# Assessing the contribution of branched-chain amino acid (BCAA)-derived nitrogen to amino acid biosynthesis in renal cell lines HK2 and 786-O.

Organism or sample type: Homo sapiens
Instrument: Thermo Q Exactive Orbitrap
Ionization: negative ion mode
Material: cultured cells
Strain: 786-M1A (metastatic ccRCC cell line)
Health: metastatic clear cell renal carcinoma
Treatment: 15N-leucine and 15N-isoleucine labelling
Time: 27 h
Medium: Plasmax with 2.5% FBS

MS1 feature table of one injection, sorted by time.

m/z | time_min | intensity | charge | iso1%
176.942 | 12.21 | 2.2e5 | - | -
272.923 | 12.21 | 1.4e5 | - | -
296.868 | 12.21 | 1.3e5 | - | -
194.959 | 12.21 | 1.2e5 | - | -
156.936 | 12.21 | 9.2e4 | - | -
93.036 | 12.21 | 4.9e4 | - | -
198.917 | 12.23 | 6.8e5 | - | -
96.979 | 12.23 | 5.9e5 | - | -
488.876 | 12.23 | 5.7e5 | - | -
194.918 | 12.23 | 2.8e5 | - | -
586.852 | 12.23 | 1.9e5 | - | -
432.855 | 12.23 | 1.8e5 | - | -
172.025 | 12.23 | 1.5e5 | - | -
436.826 | 12.23 | 1.4e5 | - | -
176.912 | 12.23 | 1.2e5 | - | -
189.051 | 12.23 | 1.1e5 | - | -
223.028 | 12.23 | 9.7e4 | - | -
176.921 | 12.23 | 5.9e4 | - | -
610.798 | 12.25 | 5.6e5 | - | -
234.913 | 12.25 | 4.2e5 | - | -
175.946 | 12.25 | 3.0e5 | - | -
255.912 | 12.25 | 3.0e5 | - | -
534.803 | 12.25 | 2.5e5 | - | -
356.861 | 12.25 | 2.5e5 | - | -
94.038 | 12.25 | 1.9e5 | - | -
185.902 | 12.25 | 1.6e5 | - | -
238.910 | 12.25 | 1.5e5 | - | -
141.092 | 12.25 | 1.2e5 | - | -
572.788 | 12.25 | 1.0e5 | - | -
392.904 | 12.25 | 9.6e4 | - | -
668.813 | 12.25 | 5.0e4 | - | -
394.845 | 12.28 | 5.3e5 | 1 | 16
445.052 | 12.28 | 4.6e5 | 1 | 11
624.799 | 12.28 | 1.3e5 | - | -
428.846 | 12.28 | 1.3e5 | - | -
392.857 | 12.28 | 1.0e5 | - | -
316.868 | 12.28 | 9.8e4 | - | -
145.050 | 12.28 | 9.1e4 | - | -
212.889 | 12.28 | 9.0e4 | - | -
180.951 | 12.30 | 4.4e5 | - | -
454.837 | 12.30 | 1.6e5 | - | -
706.811 | 12.30 | 1.2e5 | - | -
454.812 | 12.30 | 1.2e5 | - | -
652.754 | 12.30 | 1.0e5 | - | -
164.035 | 12.30 | 9.4e4 | - | -
219.164 | 12.30 | 9.0e4 | - | -
218.932 | 12.30 | 8.8e4 | - | -
398.885 | 12.30 | 8.1e4 | - | -
534.779 | 12.30 | 7.9e4 | - | -
96.996 | 12.32 | 1.5e5 | - | -
220.899 | 12.32 | 1.1e5 | - | -
256.917 | 12.32 | 1.1e5 | - | -
315.879 | 12.32 | 1.1e5 | - | -
86.024 | 12.32 | 9.6e4 | - | -
201.975 | 12.32 | 9.4e4 | - | -
232.893 | 12.34 | 3.5e5 | - | -
330.870 | 12.34 | 2.0e5 | - | -
352.889 | 12.34 | 1.9e5 | - | -
256.909 | 12.34 | 1.9e5 | - | -
523.997 | 12.34 | 1.7e5 | - | -
135.081 | 12.34 | 1.3e5 | - | -
276.894 | 12.34 | 1.3e5 | - | -
535.035 | 12.34 | 1.2e5 | - | -
214.882 | 12.34 | 1.2e5 | - | -
237.902 | 12.34 | 7.6e4 | - | -
84.009 | 12.36 | 7.2e5 | - | -
434.863 | 12.36 | 2.6e5 | - | -
194.972 | 12.36 | 2.0e5 | - | -
78.951 | 12.36 | 9.0e4 | - | -
316.876 | 12.36 | 8.8e4 | - | -
346.055 | 12.36 | 7.7e4 | - | -
510.858 | 12.38 | 4.8e5 | - | -
98.967 | 12.38 | 1.7e5 | - | -
513.822 | 12.38 | 1.3e5 | - | -
103.040 | 12.38 | 1.1e5 | - | -
364.944 | 12.38 | 1.1e5 | - | -
266.967 | 12.40 | 5.8e5 | - | -
227.201 | 12.40 | 8.6e4 | - | -
679.804 | 12.40 | 6.5e4 | - | -
111.008 | 12.43 | 1.5e5 | - | -
249.170 | 12.43 | 1.0e5 | - | -
194.956 | 12.45 | 3.6e5 | - | -
241.011 | 12.45 | 9.0e4 | - | -
403.991 | 12.45 | 7.4e4 | - | -
132.946 | 12.45 | 7.3e4 | - | -
402.994 | 12.47 | 4.3e5 | - | -
80.965 | 12.47 | 2.0e5 | - | -
116.079 | 12.47 | 1.8e5 | - | -
294.871 | 12.47 | 1.7e5 | - | -
685.005 | 12.47 | 1.5e5 | - | -
387.009 | 12.47 | 9.1e4 | - | -
663.023 | 12.47 | 8.9e4 | - | -
194.962 | 12.47 | 6.0e4 | - | -
175.035 | 12.49 | 3.7e5 | - | -
282.019 | 12.49 | 3.4e5 | - | -
630.817 | 12.49 | 2.9e5 | - | -
132.030 | 12.49 | 2.8e5 | - | -
587.029 | 12.49 | 2.1e5 | 1 | 32
289.032 | 12.49 | 1.7e5 | - | -
728.793 | 12.49 | 1.7e5 | - | -
176.032 | 12.49 | 1.3e5 | - | -
176.950 | 12.49 | 9.6e4 | - | -
196.928 | 12.49 | 9.0e4 | - | -
93.019 | 12.49 | 7.8e4 | - | -
135.945 | 12.51 | 1.3e5 | - | -
171.102 | 12.51 | 9.6e4 | - | -
110.975 | 12.51 | 8.8e4 | - | -
338.988 | 12.51 | 6.6e4 | - | -
161.045 | 12.51 | 6.4e4 | - | -
84.009 | 12.53 | 6.9e5 | - | -
654.762 | 12.53 | 1.0e5 | - | -
133.027 | 12.53 | 8.1e4 | - | -
216.915 | 12.53 | 7.4e4 | - | -
273.012 | 12.53 | 6.6e4 | - | -
194.920 | 12.53 | 5.2e4 | - | -
194.973 | 12.55 | 1.5e5 | - | -
374.846 | 12.55 | 1.1e5 | - | -
223.133 | 12.55 | 1.0e5 | - | -
130.087 | 12.55 | 5.9e4 | - | -
239.128 | 12.55 | 5.4e4 | - | -
168.981 | 12.57 | 5.4e5 | - | -
730.756 | 12.57 | 5.6e4 | - | -
116.035 | 12.59 | 1.1e5 | - | -
289.115 | 12.59 | 1.0e5 | - | -
646.782 | 12.59 | 7.6e4 | - | -
112.015 | 12.59 | 6.5e4 | - | -
118.998 | 12.59 | 6.5e4 | - | -
92.025 | 12.59 | 6.3e4 | - | -
182.996 | 12.59 | 5.6e4 | - | -
691.776 | 12.59 | 5.1e4 | - | -
156.005 | 12.59 | 5.1e4 | - | -
152.986 | 12.62 | 1.9e5 | - | -
149.009 | 12.62 | 1.7e5 | - | -
95.976 | 12.62 | 1.0e5 | - | -
155.071 | 12.62 | 7.5e4 | - | -
200.943 | 12.62 | 7.4e4 | - | -
124.001 | 12.62 | 5.2e4 | - | -
98.956 | 12.64 | 7.0e5 | - | -
403.555 | 12.64 | 7.1e4 | - | -
159.965 | 12.64 | 6.5e4 | - | -
222.764 | 12.64 | 5.3e4 | - | -
532.840 | 12.66 | 3.1e5 | - | -
536.067 | 12.66 | 2.0e5 | 1 | 29
363.124 | 12.66 | 9.4e4 | - | -
271.999 | 12.66 | 9.1e4 | - | -
125.060 | 12.66 | 4.8e4 | - | -
425.079 | 12.68 | 1.7e5 | - | -
265.147 | 12.68 | 1.1e5 | - | -
96.943 | 12.68 | 8.5e4 | - | -
122.024 | 12.68 | 6.9e4 | - | -
382.549 | 12.68 | 5.0e4 | - | -
118.951 | 12.70 | 8.3e5 | - | -
98.956 | 12.70 | 7.3e5 | - | -
114.056 | 12.70 | 2.5e5 | - | -
319.043 | 12.70 | 8.9e4 | - | -
631.797 | 12.70 | 7.3e4 | - | -
582.810 | 12.70 | 4.9e4 | - | -
196.932 | 12.72 | 1.7e5 | - | -
116.934 | 12.72 | 5.0e4 | - | -
356.998 | 12.74 | 1.5e5 | - | -
196.940 | 12.74 | 8.1e4 | - | -
97.959 | 12.76 | 1.5e5 | - | -
652.799 | 12.76 | 1.4e5 | - | -
196.885 | 12.76 | 1.4e5 | - | -
219.186 | 12.76 | 7.7e4 | - | -
254.902 | 12.76 | 6.7e4 | - | -
638.799 | 12.76 | 6.6e4 | - | -
156.948 | 12.76 | 5.3e4 | - | -
259.021 | 12.78 | 3.6e5 | - | -
194.927 | 12.78 | 1.7e5 | - | -
113.060 | 12.78 | 8.2e4 | - | -
428.846 | 12.78 | 7.3e4 | - | -
256.235 | 12.78 | 6.8e4 | - | -
450.828 | 12.78 | 6.2e4 | - | -
196.923 | 12.78 | 5.9e4 | - | -
336.886 | 12.81 | 2.3e5 | - | -
98.964 | 12.81 | 1.6e5 | - | -
276.084 | 12.81 | 1.2e5 | - | -
548.805 | 12.81 | 8.4e4 | - | -
213.185 | 12.81 | 6.9e4 | - | -
642.787 | 12.81 | 6.8e4 | - | -
127.040 | 12.81 | 6.8e4 | - | -
668.763 | 12.81 | 6.6e4 | - | -
96.949 | 12.81 | 6.6e4 | - | -
219.183 | 12.81 | 6.5e4 | - | -
180.882 | 12.81 | 5.8e4 | - | -
138.970 | 12.83 | 5.8e5 | - | -
198.898 | 12.83 | 2.6e5 | - | -
275.088 | 12.83 | 2.3e5 | - | -
125.900 | 12.83 | 1.6e5 | - | -
172.142 | 12.83 | 7.3e4 | - | -
96.977 | 12.85 | 1.2e5 | - | -
742.066 | 12.85 | 8.7e4 | - | -
303.082 | 12.85 | 7.8e4 | - | -
96.951 | 12.85 | 7.3e4 | - | -
193.952 | 12.85 | 4.9e4 | - | -
198.893 | 12.87 | 4.7e5 | - | -
179.884 | 12.87 | 2.2e5 | - | -
194.900 | 12.89 | 8.3e5 | - | -
114.936 | 12.89 | 8.9e4 | - | -
